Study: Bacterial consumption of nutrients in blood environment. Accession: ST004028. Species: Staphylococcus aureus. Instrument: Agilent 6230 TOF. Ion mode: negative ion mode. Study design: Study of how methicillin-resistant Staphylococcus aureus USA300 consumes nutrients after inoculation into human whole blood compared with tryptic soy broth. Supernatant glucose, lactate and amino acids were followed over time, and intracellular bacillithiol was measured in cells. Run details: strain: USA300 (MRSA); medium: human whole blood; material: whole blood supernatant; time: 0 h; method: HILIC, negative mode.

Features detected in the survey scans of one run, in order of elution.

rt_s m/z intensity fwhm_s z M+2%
71 250.975 1.4e4 12 - -
71 144.060 1.2e4 7 - -
71 57.034 1.0e4 12 - -
72 219.018 3.7e4 7 - -
72 70.945 3.3e4 6 - -
72 251.861 2.5e4 5 - -
72 281.054 2.5e4 12 - -
72 138.862 2.4e4 9 - -
72 333.122 1.8e4 6 - -
72 122.983 1.7e4 10 - -
72 99.007 1.7e4 9 - -
72 491.156 1.6e4 6 - -
72 257.818 1.3e4 7 - -
72 438.117 1.3e4 9 - -
72 261.038 1.0e4 6 - -
72 1024.005 7.5e3 7 - -
72 80.208 7.5e3 6 - -
73 249.864 2.8e4 5 - -
73 254.075 1.8e4 6 - -
73 213.888 1.7e4 6 - -
73 162.970 1.6e4 10 - -
73 253.065 1.3e4 10 - -
74 225.059 3.5e4 12 - -
74 199.968 1.8e4 6 - -
75 421.003 3.1e4 9 - -
75 288.041 2.3e4 6 - -
75 619.038 2.2e4 9 - -
75 72.992 2.1e4 17 - -
75 389.065 1.3e4 7 - -
75 635.012 1.2e4 9 - -
75 115.919 1.0e4 13 - -
75 641.021 9.4e3 9 - -
75 130.991 9.1e3 7 - -
75 92.011 6.3e3 10 - -
76 417.136 4.1e4 8 - -
76 1107.046 3.5e4 8 - -
76 630.140 3.4e4 7 - -
76 267.037 2.2e4 5 - -
76 583.057 2.2e4 5 - -
76 585.054 1.8e4 4 - -
